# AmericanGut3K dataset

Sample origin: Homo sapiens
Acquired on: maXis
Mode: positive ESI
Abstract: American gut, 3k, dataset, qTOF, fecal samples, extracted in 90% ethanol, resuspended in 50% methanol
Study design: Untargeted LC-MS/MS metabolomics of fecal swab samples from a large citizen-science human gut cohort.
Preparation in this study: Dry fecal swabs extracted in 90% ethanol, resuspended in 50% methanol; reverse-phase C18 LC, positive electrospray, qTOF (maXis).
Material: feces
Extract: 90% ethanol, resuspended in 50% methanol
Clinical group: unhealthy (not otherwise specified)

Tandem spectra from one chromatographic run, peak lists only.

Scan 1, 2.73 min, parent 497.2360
{"peakList": [[437.2360, 67], [438.2391, 59], [495.2404, 917], [497.2390, 1000]]}

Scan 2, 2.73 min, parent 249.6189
{"peakList": [[136.9305, 182], [160.9216, 124], [161.0657, 349], [163.0289, 522], [174.0706, 306], [181.0417, 215], [183.0780, 469], [184.0765, 153], [189.0446, 445], [196.0897, 124], [205.0954, 344], [207.0668, 158], [211.9256, 206], [225.0258, 139], [227.1029, 1000], [232.1598, 163], [233.0716, 368], [235.0706, 129]]}

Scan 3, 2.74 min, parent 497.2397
{"peakList": [[437.2353, 122], [495.2406, 1000], [497.2407, 104]]}

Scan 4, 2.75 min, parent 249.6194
{"peakList": [[102.9708, 174], [126.9668, 144], [144.0957, 318], [145.0155, 121], [161.0132, 242], [181.0411, 205], [185.0806, 288], [186.9222, 235], [189.0395, 129], [205.0358, 189], [207.0522, 205], [208.0534, 136], [222.9732, 174], [227.1007, 553], [233.0729, 1000], [235.0994, 205]]}

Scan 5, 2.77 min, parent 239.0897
{"peakList": [[81.0700, 104], [160.8900, 68], [168.0718, 86], [191.1105, 98], [237.2054, 50], [239.0904, 1000]]}

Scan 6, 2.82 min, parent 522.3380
{"peakList": [[89.0593, 411], [133.0857, 512], [177.1126, 181], [221.1387, 67], [265.1630, 48], [503.3062, 1000], [504.3104, 170], [520.3340, 821], [522.3405, 99]]}

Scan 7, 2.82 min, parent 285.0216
{"peakList": [[92.0486, 163], [108.0435, 117], [120.0575, 54], [130.0105, 81], [133.0617, 66], [156.0111, 1000], [157.0108, 63], [158.0025, 57], [266.1048, 41], [266.9777, 44], [268.8617, 52], [285.0238, 569]]}

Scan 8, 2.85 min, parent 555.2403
{"peakList": [[117.0672, 70], [185.1336, 68], [233.0630, 55], [239.0746, 62], [268.0647, 59], [316.0205, 70], [330.8432, 55], [358.0628, 64], [390.9568, 79], [437.9406, 70], [459.7968, 59], [488.9533, 55], [495.2443, 57], [516.0511, 66], [516.9083, 70], [553.1384, 79], [553.2484, 1000], [555.2482, 387]]}

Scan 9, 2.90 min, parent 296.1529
{"peakList": [[142.0657, 53], [148.9991, 38], [155.9859, 50], [163.0363, 50], [179.0524, 41], [194.9498, 48], [203.0910, 31], [211.0327, 46], [251.1114, 50], [253.0276, 65], [255.0749, 58], [280.1905, 43], [281.0858, 29], [288.8683, 46], [294.1418, 45], [296.1536, 1000]]}

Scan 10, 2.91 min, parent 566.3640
{"peakList": [[89.0593, 296], [131.0701, 40], [133.0856, 329], [177.1116, 109], [221.1366, 40], [547.3328, 647], [548.3353, 145], [564.3596, 1000], [566.3611, 63]]}

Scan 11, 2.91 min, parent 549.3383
{"peakList": [[89.0592, 634], [90.0633, 44], [133.0858, 892], [134.0894, 45], [177.1132, 490], [178.1162, 54], [221.1385, 222], [222.1420, 47], [265.1651, 102], [283.1773, 57], [309.1899, 60], [459.2815, 53], [503.3091, 106], [547.3338, 1000], [549.3438, 53]]}

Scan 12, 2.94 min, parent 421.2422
{"peakList": [[141.0370, 35], [160.0673, 51], [180.1415, 65], [187.0961, 47], [217.0981, 61], [237.0789, 67], [287.0777, 49], [301.0256, 47], [334.9331, 45], [341.2345, 41], [347.6518, 55], [358.0686, 51], [373.9809, 47], [378.6624, 57], [382.3069, 33], [419.2227, 205], [419.4855, 65], [421.2395, 1000]]}

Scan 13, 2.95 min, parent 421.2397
{"peakList": [[134.0918, 96], [149.0235, 60], [199.1276, 60], [231.1261, 76], [237.0227, 73], [238.0490, 58], [259.0123, 58], [294.8336, 60], [297.0367, 86], [329.6910, 91], [340.8283, 58], [373.2181, 81], [377.9886, 58], [385.2404, 78], [401.1158, 78], [419.1486, 60], [419.2206, 207], [421.2398, 1000]]}

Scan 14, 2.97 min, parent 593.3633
{"peakList": [[89.0586, 520], [131.0687, 62], [133.0854, 751], [134.0900, 46], [175.0954, 43], [177.1125, 440], [178.1167, 51], [221.1384, 128], [265.1650, 69], [327.1970, 45], [547.3337, 43], [591.3582, 1000], [593.3627, 88]]}

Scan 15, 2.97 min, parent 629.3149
{"peakList": [[155.9688, 18], [215.0745, 22], [248.9924, 19], [274.9288, 18], [315.1378, 20], [399.9895, 18], [526.3229, 24], [576.7507, 21], [583.3093, 18], [607.2202, 18], [607.5541, 23], [627.3191, 433], [629.3156, 1000]]}

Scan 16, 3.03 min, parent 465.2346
{"peakList": [[113.0585, 41], [133.0802, 40], [175.0927, 63], [181.0380, 32], [183.1160, 54], [241.0564, 43], [297.8427, 49], [317.9750, 40], [325.0002, 45], [336.0565, 40], [361.0847, 40], [375.1999, 70], [404.2056, 68], [408.1287, 52], [425.2614, 41], [461.0009, 59], [463.2560, 205], [465.2362, 1000]]}

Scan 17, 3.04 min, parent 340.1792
{"peakList": [[89.0578, 16], [93.0708, 13], [118.0386, 14], [122.0637, 10], [144.0801, 28], [149.0210, 11], [166.0940, 20], [185.0865, 12], [188.0987, 12], [247.0623, 11], [251.0780, 17], [273.1299, 11], [317.0838, 16], [337.1705, 16], [338.1044, 10], [338.1808, 29], [338.6701, 27], [340.1785, 1000]]}

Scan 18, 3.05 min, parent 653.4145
{"peakList": [[89.0593, 598], [131.0691, 78], [133.0858, 1000], [134.0880, 59], [177.1125, 318], [178.1156, 70], [265.1688, 49], [635.2802, 49], [635.3851, 708], [636.3884, 177], [637.3850, 46], [653.4177, 701]]}

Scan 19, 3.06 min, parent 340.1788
{"peakList": [[89.0595, 14], [95.0475, 18], [129.0942, 27], [133.0865, 34], [171.1349, 24], [177.1140, 15], [188.1112, 16], [210.0941, 17], [228.8682, 16], [304.0938, 22], [306.0869, 18], [316.1623, 22], [335.0974, 13], [337.1638, 24], [337.6752, 26], [338.1771, 47], [338.6653, 18], [340.1787, 1000]]}

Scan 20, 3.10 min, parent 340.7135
{"peakList": [[80.0546, 126], [89.0591, 1000], [90.0606, 67], [102.0674, 263], [111.0728, 72], [124.0812, 252], [133.0853, 985], [146.0923, 162], [155.1000, 258], [164.1056, 41], [177.1130, 415], [199.1246, 59], [221.1402, 103], [265.1616, 59]]}

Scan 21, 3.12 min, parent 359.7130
{"peakList": [[89.0583, 1000], [133.0865, 716], [144.0739, 440], [161.0680, 267], [166.0909, 362], [174.0727, 306], [188.1012, 457], [210.1165, 746], [218.0987, 306], [232.1309, 302], [233.0806, 198], [251.0796, 306], [254.1407, 267], [276.1591, 198], [277.0956, 259], [321.1084, 211], [337.1689, 457], [351.2057, 500]]}

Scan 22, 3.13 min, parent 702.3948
{"peakList": [[89.0543, 25], [179.0854, 30], [183.0250, 21], [414.0948, 28], [448.0371, 27], [457.7054, 23], [478.7611, 32], [481.2599, 21], [516.2841, 22], [541.1179, 23], [552.2896, 22], [618.2627, 22], [618.6036, 30], [653.3705, 26], [683.0059, 22], [684.0051, 37], [690.8257, 26], [702.3963, 1000]]}

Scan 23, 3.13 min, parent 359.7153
{"peakList": [[89.0589, 1000], [133.0746, 629], [144.0809, 613], [166.0896, 887], [168.1999, 661], [177.1129, 694], [183.0782, 484], [188.1040, 887], [210.1279, 855], [217.1071, 549], [221.1410, 452], [232.1283, 629], [251.0910, 565], [279.9605, 532], [313.1133, 581], [329.1570, 597], [347.1267, 500], [349.7651, 516]]}

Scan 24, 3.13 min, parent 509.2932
{"peakList": [[131.0872, 140], [193.9836, 61], [204.9841, 61], [237.0505, 69], [243.1124, 59], [246.9925, 102], [263.0793, 77], [316.9763, 99], [387.2470, 64], [427.6843, 92], [431.1432, 61], [462.1659, 66], [462.4972, 99], [470.2098, 59], [482.7970, 89], [507.2787, 454], [507.7225, 66], [509.2888, 1000]]}

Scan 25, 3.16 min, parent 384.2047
{"peakList": [[87.0444, 12], [89.0574, 41], [133.0867, 30], [144.0770, 67], [166.0916, 30], [177.1139, 31], [188.1002, 45], [210.1172, 56], [219.1168, 12], [221.1440, 14], [321.1209, 13], [331.9768, 14], [351.2031, 15], [373.7209, 22], [374.2227, 14], [381.6971, 21], [382.2075, 43], [384.2067, 1000]]}

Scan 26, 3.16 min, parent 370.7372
{"peakList": [[80.0541, 89], [89.0593, 1000], [90.0593, 89], [102.0688, 86], [133.0855, 544], [144.0776, 200], [155.1004, 112], [166.0893, 278], [177.1135, 746], [188.1002, 66], [199.1258, 295], [210.1179, 86], [221.1350, 70], [265.1640, 81], [309.1810, 69], [327.1992, 63], [362.2296, 88], [369.1825, 106]]}

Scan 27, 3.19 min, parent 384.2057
{"peakList": [[90.0607, 37], [115.0755, 36], [144.0670, 43], [185.9432, 33], [187.1537, 35], [188.0996, 38], [221.1258, 39], [254.1551, 60], [265.0784, 39], [272.1634, 60], [280.9481, 33], [361.0345, 81], [373.7260, 76], [375.0579, 44], [381.1959, 38], [381.6997, 58], [382.2195, 35], [384.2051, 1000]]}

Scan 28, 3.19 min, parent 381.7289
{"peakList": [[86.9544, 237], [87.0455, 254], [89.0600, 1000], [95.0825, 254], [103.0722, 209], [111.0718, 220], [144.0765, 701], [166.0887, 593], [177.1101, 311], [182.0863, 294], [188.1043, 384], [195.0907, 418], [210.1189, 576], [235.1206, 226], [362.7173, 215], [363.3135, 181], [365.0428, 192], [373.2181, 486]]}

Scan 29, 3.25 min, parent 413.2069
{"peakList": [[89.0580, 701], [103.0748, 103], [105.0673, 68], [133.0853, 434], [144.0791, 91], [177.1113, 461], [188.1060, 68], [190.9732, 68], [199.1301, 132], [210.1180, 68], [215.0411, 82], [221.1406, 183], [233.1198, 103], [343.0121, 71], [406.2450, 84], [411.1725, 73], [411.2068, 116], [413.2072, 1000]]}

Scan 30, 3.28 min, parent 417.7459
{"peakList": [[89.0594, 979], [133.0850, 1000], [144.0784, 809], [155.1004, 121], [159.1064, 83], [166.0901, 458], [170.9798, 123], [177.1115, 347], [188.1028, 422], [195.1230, 125], [210.1178, 417], [221.1390, 214], [232.1332, 136], [254.1433, 110], [270.1131, 74], [347.1693, 74], [377.0672, 76], [393.8695, 76]]}

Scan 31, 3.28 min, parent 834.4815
{"peakList": [[89.0592, 66], [145.0939, 44], [173.0151, 41], [294.0385, 41], [397.2380, 44], [453.5435, 59], [499.0924, 55], [561.1001, 50], [564.4243, 40], [591.1227, 46], [612.0763, 38], [647.6420, 40], [648.4433, 41], [673.8008, 40], [732.9427, 44], [805.8385, 41], [830.5310, 66], [834.4719, 1000]]}

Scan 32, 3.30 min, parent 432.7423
{"peakList": [[89.0582, 946], [103.0390, 430], [133.0857, 1000], [147.0469, 441], [166.0922, 538], [173.0789, 505], [177.1153, 559], [187.8652, 387], [191.1092, 398], [232.1274, 495], [276.1509, 387], [365.2722, 548], [374.0140, 430], [400.0215, 452], [410.0521, 430], [424.2371, 1000], [424.7349, 548], [426.2181, 473]]}

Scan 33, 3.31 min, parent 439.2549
{"peakList": [[89.0592, 1000], [124.0805, 72], [133.0855, 986], [134.0880, 80], [144.0777, 372], [155.1016, 127], [166.0893, 472], [175.0958, 155], [177.1131, 797], [178.1173, 70], [188.1035, 368], [199.1254, 78], [210.1157, 176], [221.1388, 199], [232.1297, 170], [243.1481, 117], [283.1739, 133], [428.2619, 74]]}

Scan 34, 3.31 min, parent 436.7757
{"peakList": [[80.0534, 78], [89.0597, 1000], [124.0791, 60], [133.0869, 670], [144.0794, 127], [155.0989, 63], [166.0907, 163], [177.1125, 479], [188.1030, 253], [199.1269, 109], [210.1139, 66], [221.1411, 357], [232.1273, 62], [243.1508, 78], [265.1659, 58], [283.1747, 60], [428.2628, 58], [435.2227, 233]]}

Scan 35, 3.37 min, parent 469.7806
{"peakList": [[89.0594, 837], [133.0847, 1000], [144.0780, 286], [166.0910, 619], [177.1119, 472], [188.1029, 457], [199.0925, 153], [199.1255, 153], [210.1189, 551], [221.1401, 176], [232.1302, 486], [254.1394, 240], [276.1548, 176], [298.1682, 128], [458.7885, 255], [461.2728, 480], [461.7747, 422], [462.2762, 126]]}

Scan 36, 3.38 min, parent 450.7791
{"peakList": [[80.0552, 71], [87.0445, 150], [89.0582, 925], [90.0638, 122], [116.8710, 79], [124.0797, 341], [133.0870, 1000], [155.1013, 210], [177.1133, 503], [178.1123, 103], [199.1233, 347], [219.1229, 92], [221.1422, 182], [243.1471, 73], [257.1360, 73], [300.0869, 71], [340.8708, 79], [449.2456, 77]]}

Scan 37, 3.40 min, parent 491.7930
{"peakList": [[89.0585, 1000], [133.0854, 696], [144.0789, 188], [166.0905, 227], [175.0980, 112], [177.1098, 380], [188.1043, 494], [210.1198, 220], [221.1379, 341], [232.1284, 243], [239.1489, 114], [262.1358, 112], [276.1559, 263], [469.2511, 86], [472.2936, 89], [483.2756, 609], [483.7816, 508], [484.2833, 125]]}

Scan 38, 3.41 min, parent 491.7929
{"peakList": [[89.0591, 1000], [133.0855, 663], [144.0764, 433], [166.0907, 276], [177.1142, 344], [188.1029, 358], [199.1273, 130], [210.1186, 584], [221.1368, 261], [232.1323, 202], [265.1636, 192], [276.1603, 133], [298.1686, 114], [461.7701, 124], [469.2421, 148], [472.2878, 191], [483.2820, 738], [483.7823, 304]]}

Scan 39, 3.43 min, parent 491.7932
{"peakList": [[80.0544, 203], [87.0426, 169], [89.0583, 1000], [133.0877, 790], [144.0768, 253], [149.0244, 203], [155.0990, 184], [166.0902, 169], [177.1120, 317], [188.1028, 155], [193.0486, 437], [195.0921, 198], [232.1305, 418], [237.0733, 394], [254.1408, 289], [472.2890, 165], [475.2159, 274], [483.2827, 253]]}

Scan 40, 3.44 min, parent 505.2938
{"peakList": [[80.0532, 58], [89.0593, 745], [117.0933, 69], [133.0858, 1000], [134.0888, 57], [144.0771, 375], [155.0985, 71], [166.0922, 335], [177.1132, 437], [178.1159, 78], [188.1037, 451], [199.1272, 119], [210.1163, 242], [221.1398, 212], [232.1309, 241], [254.1434, 92], [283.1756, 77], [505.2887, 103]]}

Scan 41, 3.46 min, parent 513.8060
{"peakList": [[89.0586, 965], [133.0870, 1000], [144.0764, 268], [166.0896, 203], [177.1125, 363], [188.1052, 471], [210.1130, 274], [221.1391, 280], [232.1309, 708], [243.1567, 154], [254.1441, 377], [276.1613, 168], [283.1774, 152], [502.8101, 201], [505.2935, 876], [505.8050, 231], [506.2983, 156], [511.1750, 426]]}

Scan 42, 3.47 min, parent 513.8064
{"peakList": [[87.0426, 71], [89.0591, 605], [90.0593, 71], [133.0868, 1000], [146.0935, 59], [155.0999, 182], [166.0960, 96], [177.1120, 415], [188.1053, 103], [199.1239, 97], [210.1190, 95], [221.1372, 256], [239.1422, 51], [243.1516, 127], [254.1421, 116], [505.2970, 155], [505.7904, 87], [511.1873, 96]]}

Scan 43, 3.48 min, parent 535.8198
{"peakList": [[89.0588, 1000], [133.0871, 738], [144.0773, 211], [166.0923, 188], [177.1107, 285], [188.1025, 268], [193.0513, 289], [210.1166, 257], [221.1401, 116], [232.1297, 172], [254.1468, 173], [519.2408, 167], [524.8298, 137], [525.3310, 190], [527.3038, 592], [527.8125, 375], [528.3074, 184], [535.8191, 466]]}

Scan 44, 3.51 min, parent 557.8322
{"peakList": [[89.0595, 872], [133.0852, 913], [144.0748, 274], [166.0901, 337], [177.1131, 467], [188.1039, 116], [199.1249, 93], [210.1178, 251], [221.1433, 143], [232.1295, 257], [254.1413, 374], [419.2223, 99], [538.3298, 109], [547.3402, 193], [549.3196, 1000], [549.8241, 333], [555.2023, 227], [557.8331, 827]]}

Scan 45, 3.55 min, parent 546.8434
{"peakList": [[87.0434, 244], [89.0577, 896], [102.0687, 87], [103.0398, 96], [133.0858, 1000], [134.0868, 122], [147.0655, 91], [155.0995, 94], [175.0940, 137], [177.1121, 528], [199.1287, 117], [221.1376, 383], [231.1114, 94], [254.1284, 87], [283.1701, 111], [318.1168, 111], [545.2556, 85], [545.2994, 109]]}

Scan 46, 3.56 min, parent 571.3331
{"peakList": [[87.0419, 80], [89.0587, 869], [133.0851, 1000], [134.0896, 72], [144.0774, 203], [155.0979, 72], [166.0896, 262], [177.1127, 620], [188.1040, 257], [199.1232, 85], [210.1187, 358], [221.1388, 290], [232.1285, 135], [243.1535, 86], [254.1429, 149], [276.1600, 88], [569.3501, 146], [571.3286, 165]]}

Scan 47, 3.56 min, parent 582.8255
{"peakList": [[89.0590, 184], [133.0858, 123], [166.0905, 62], [177.1140, 100], [188.1030, 57], [193.0474, 103], [210.1181, 73], [232.1301, 86], [237.0776, 94], [276.1546, 69], [563.2706, 50], [571.3298, 193], [571.8368, 114], [572.3404, 73], [579.3116, 52], [579.8461, 251], [580.3424, 180], [582.8259, 1000]]}

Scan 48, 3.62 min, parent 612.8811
{"peakList": [[87.0410, 96], [89.0597, 563], [117.0928, 163], [124.0800, 126], [133.0854, 1000], [134.0865, 155], [144.0766, 243], [166.0909, 155], [177.1120, 350], [188.1049, 220], [210.1162, 120], [221.1383, 458], [232.1304, 256], [254.1410, 185], [309.1905, 120], [604.3683, 224], [611.3243, 338], [612.8777, 152]]}

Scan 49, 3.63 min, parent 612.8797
{"peakList": [[89.0586, 1000], [102.0662, 139], [103.0376, 145], [124.0818, 176], [133.0851, 744], [144.0773, 242], [166.0915, 142], [177.1120, 509], [188.1065, 342], [210.1179, 171], [221.1375, 261], [232.1301, 275], [243.1525, 126], [254.1423, 159], [265.1666, 129], [276.1548, 122], [611.3381, 407], [612.8796, 122]]}

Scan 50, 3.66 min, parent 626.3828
{"peakList": [[89.0591, 236], [102.0661, 45], [133.0857, 345], [155.1015, 51], [177.1125, 261], [199.1266, 91], [221.1395, 117], [243.1511, 73], [247.9322, 44], [265.1658, 74], [623.0331, 1000], [624.0350, 348], [624.3736, 45]]}

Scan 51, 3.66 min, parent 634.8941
{"peakList": [[89.0588, 625], [124.0841, 115], [133.0854, 1000], [175.0914, 84], [177.1126, 619], [199.1263, 97], [210.0809, 101], [210.1169, 352], [221.1373, 138], [232.1281, 169], [243.1488, 141], [254.1436, 102], [265.1613, 88], [276.1539, 146], [283.1833, 99], [626.8743, 101], [633.3314, 367], [634.8907, 232]]}

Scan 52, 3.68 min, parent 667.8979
{"peakList": [[87.0418, 95], [89.0589, 168], [133.0856, 387], [144.0791, 165], [166.0916, 127], [177.1109, 361], [193.0478, 131], [221.1392, 92], [254.1448, 133], [656.9067, 304], [657.4089, 142], [659.3789, 186], [659.8932, 152], [660.3900, 106], [665.4215, 258], [665.9288, 186], [666.3627, 68], [667.8972, 1000]]}

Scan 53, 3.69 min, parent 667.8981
{"peakList": [[89.0598, 799], [102.0667, 143], [124.0824, 217], [133.0851, 581], [134.0902, 123], [166.0905, 201], [177.1101, 469], [210.1213, 115], [221.1401, 358], [265.1688, 115], [342.1851, 113], [622.0357, 147], [656.9081, 266], [659.3837, 491], [659.8855, 129], [665.4187, 173], [665.9296, 294], [667.9033, 1000]]}

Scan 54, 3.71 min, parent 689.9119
{"peakList": [[89.0582, 281], [133.0870, 243], [144.0765, 239], [155.1067, 95], [177.1127, 276], [210.1145, 140], [221.1344, 128], [622.0323, 102], [657.3701, 70], [678.9214, 297], [679.4186, 129], [681.3995, 346], [681.9060, 329], [682.4159, 88], [682.9095, 86], [687.4437, 409], [687.9333, 140], [689.9100, 1000]]}

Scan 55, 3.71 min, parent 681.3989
{"peakList": [[89.0590, 845], [90.0631, 145], [113.0623, 116], [131.0679, 120], [133.0857, 1000], [155.0992, 124], [166.0866, 220], [177.1133, 334], [188.1033, 218], [221.1382, 289], [232.1287, 196], [243.1520, 104], [276.1605, 189], [287.1633, 108], [371.2324, 128], [677.3718, 110], [678.3641, 147], [681.3989, 228]]}

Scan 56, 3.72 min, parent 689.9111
{"peakList": [[87.0471, 113], [89.0584, 430], [133.0859, 1000], [155.0969, 250], [168.1077, 158], [177.1116, 515], [221.1416, 435], [243.1480, 130], [265.1686, 184], [371.2291, 102], [641.5178, 130], [660.0632, 125], [677.1499, 142], [679.4247, 196], [681.3874, 137], [687.4387, 222], [687.9283, 130], [689.9084, 873]]}

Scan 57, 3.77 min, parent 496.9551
{"peakList": [[89.0595, 853], [102.0690, 117], [124.0815, 337], [131.0701, 92], [133.0851, 1000], [144.0782, 255], [146.0933, 149], [166.0879, 133], [177.1121, 375], [188.1038, 202], [199.1254, 92], [210.1147, 108], [232.1323, 99], [233.0645, 117], [254.1407, 146], [265.1709, 86], [309.1926, 81], [321.1082, 95]]}

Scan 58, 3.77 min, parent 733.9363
{"peakList": [[89.0571, 1000], [146.0931, 186], [177.1133, 386], [210.1098, 162], [244.1566, 171], [412.1265, 162], [443.3068, 162], [604.5805, 176], [669.0011, 190], [701.4389, 162], [725.4351, 195], [725.9311, 276], [726.4371, 238], [731.4192, 214], [731.4814, 381], [731.9482, 252], [732.3702, 171], [733.9426, 462]]}

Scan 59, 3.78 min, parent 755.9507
{"peakList": [[89.0601, 298], [133.0842, 556], [177.1127, 214], [199.1272, 98], [295.6923, 100], [308.7090, 122], [402.1372, 103], [449.1704, 127], [613.2778, 106], [650.3224, 117], [716.4353, 89], [739.3677, 87], [744.9683, 154], [745.4622, 108], [748.4317, 89], [753.4777, 352], [753.9741, 314], [755.9522, 1000]]}

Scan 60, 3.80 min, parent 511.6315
{"peakList": [[80.0551, 99], [89.0596, 996], [117.0899, 80], [124.0788, 89], [133.0853, 1000], [144.0781, 253], [146.0947, 242], [155.1013, 185], [166.0900, 204], [177.1131, 746], [188.1046, 224], [190.1180, 77], [199.1256, 164], [210.1194, 130], [221.1395, 214], [232.1262, 134], [254.1436, 189], [497.3011, 81]]}

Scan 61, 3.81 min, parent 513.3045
{"peakList": [[89.0593, 916], [102.0658, 243], [124.0803, 344], [131.0691, 137], [133.0849, 1000], [144.0779, 245], [146.0951, 128], [166.0929, 301], [168.1058, 165], [177.1120, 251], [178.1149, 146], [188.1080, 150], [199.1247, 248], [221.1414, 233], [243.1504, 170], [265.1678, 121], [283.1789, 175], [511.2767, 139]]}

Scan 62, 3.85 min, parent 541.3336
{"peakList": [[89.0599, 855], [102.0679, 212], [124.0828, 206], [133.0853, 999], [144.0773, 99], [155.1017, 115], [166.0897, 245], [168.1054, 90], [177.1120, 1000], [188.1023, 325], [199.1267, 346], [215.1245, 189], [221.1374, 222], [232.1328, 145], [243.1481, 88], [265.1652, 219], [271.1726, 97], [276.1521, 103]]}

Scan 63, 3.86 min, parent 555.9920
{"peakList": [[89.0581, 516], [131.0745, 163], [133.0854, 1000], [144.0831, 115], [155.1032, 172], [166.0898, 697], [177.1133, 665], [188.0985, 374], [199.1269, 211], [215.1186, 133], [221.1365, 287], [232.1286, 142], [254.1423, 234], [276.1544, 128], [283.1760, 158], [287.1615, 138], [419.2325, 147], [549.9799, 227]]}

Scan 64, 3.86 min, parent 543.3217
{"peakList": [[80.0547, 120], [87.0466, 159], [89.0593, 1000], [102.0692, 142], [124.0814, 326], [133.0867, 932], [144.0775, 491], [146.0937, 118], [155.0982, 190], [166.0895, 283], [167.0923, 134], [177.1114, 650], [188.1076, 328], [199.1255, 280], [210.1198, 182], [221.1399, 421], [265.1612, 182], [540.6322, 186]]}

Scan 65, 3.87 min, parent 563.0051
{"peakList": [[87.0423, 145], [89.0596, 980], [124.0820, 148], [133.0869, 1000], [134.0921, 181], [146.0948, 139], [166.0901, 139], [175.0940, 116], [177.1136, 528], [188.1038, 302], [199.1275, 166], [210.1172, 141], [221.1369, 362], [232.1322, 228], [254.1429, 121], [265.1609, 239], [293.1780, 141], [548.2855, 163]]}

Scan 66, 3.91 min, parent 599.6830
{"peakList": [[80.0540, 147], [89.0609, 1000], [133.0862, 707], [155.1005, 196], [166.0909, 242], [177.1154, 483], [188.1051, 453], [210.1203, 336], [215.1281, 187], [221.1416, 147], [232.1373, 183], [265.1645, 266], [309.1802, 131], [324.1829, 239], [331.2021, 128], [379.2382, 135], [573.3283, 122], [599.6744, 327]]}

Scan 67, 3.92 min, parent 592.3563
{"peakList": [[89.0597, 583], [102.0659, 211], [124.0839, 233], [133.0869, 1000], [134.0904, 154], [155.0994, 389], [166.0921, 261], [177.1107, 520], [188.1020, 166], [221.1427, 231], [243.1490, 206], [254.1477, 261], [265.1655, 134], [290.3229, 113], [296.1923, 87], [309.1866, 111], [335.2249, 93], [361.7470, 97]]}

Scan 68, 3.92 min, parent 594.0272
{"peakList": [[80.0549, 84], [87.0451, 112], [89.0598, 933], [102.0670, 163], [117.0934, 82], [124.0802, 260], [133.0854, 1000], [146.0928, 118], [155.0991, 461], [166.0903, 119], [168.1067, 138], [177.1127, 952], [188.1043, 184], [199.1272, 319], [210.1185, 118], [221.1385, 308], [243.1551, 207], [331.1888, 93]]}

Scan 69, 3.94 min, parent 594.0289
{"peakList": [[80.0541, 166], [87.0418, 147], [89.0590, 468], [102.0689, 182], [117.0869, 93], [133.0856, 1000], [146.0922, 236], [155.1011, 130], [166.0903, 94], [168.1072, 131], [177.1120, 588], [190.1194, 140], [199.1275, 382], [221.1395, 370], [243.1558, 97], [265.1673, 109], [331.1929, 86], [592.3331, 138]]}

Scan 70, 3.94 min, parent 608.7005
{"peakList": [[87.0418, 282], [89.0599, 785], [117.0874, 87], [124.0781, 317], [133.0858, 1000], [146.0928, 122], [155.1000, 214], [166.0911, 227], [168.1027, 164], [177.1125, 503], [188.1045, 180], [199.1246, 333], [221.1362, 261], [243.1579, 232], [265.1560, 101], [353.2149, 123], [371.2281, 103], [605.9888, 289]]}

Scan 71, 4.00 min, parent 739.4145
{"peakList": [[87.0423, 122], [135.0863, 91], [178.1181, 79], [185.0928, 94], [205.1379, 79], [216.1256, 82], [297.0270, 91], [405.7476, 102], [491.7017, 79], [580.9690, 88], [639.8351, 79], [673.2969, 119], [674.9800, 85], [684.6875, 102], [713.2742, 139], [731.8238, 82], [736.4406, 96], [739.4094, 1000]]}

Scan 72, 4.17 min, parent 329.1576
{"peakList": [[89.0593, 38], [118.0700, 49], [135.1172, 36], [155.0853, 65], [188.9873, 36], [200.0080, 42], [209.1057, 47], [247.0836, 40], [275.1981, 54], [283.1533, 63], [284.1492, 49], [285.1602, 38], [310.1592, 96], [316.9819, 36], [323.1263, 47], [327.1761, 34], [329.1575, 1000]]}

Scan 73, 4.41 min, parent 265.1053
{"peakList": [[179.1090, 55], [188.9276, 48], [193.0898, 48], [200.0339, 41], [215.2183, 79], [222.8682, 59], [224.1686, 157], [243.9242, 55], [259.1320, 54], [265.1044, 1000]]}

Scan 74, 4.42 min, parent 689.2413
{"peakList": [[89.0580, 57], [134.0901, 57], [169.1055, 72], [177.1173, 70], [208.9418, 88], [221.1189, 70], [265.1444, 98], [265.2205, 61], [335.9699, 66], [373.2125, 59], [378.8961, 68], [386.0908, 79], [552.1370, 77], [596.1219, 79], [666.9893, 118], [677.4343, 61], [687.3417, 68], [689.2429, 1000]]}
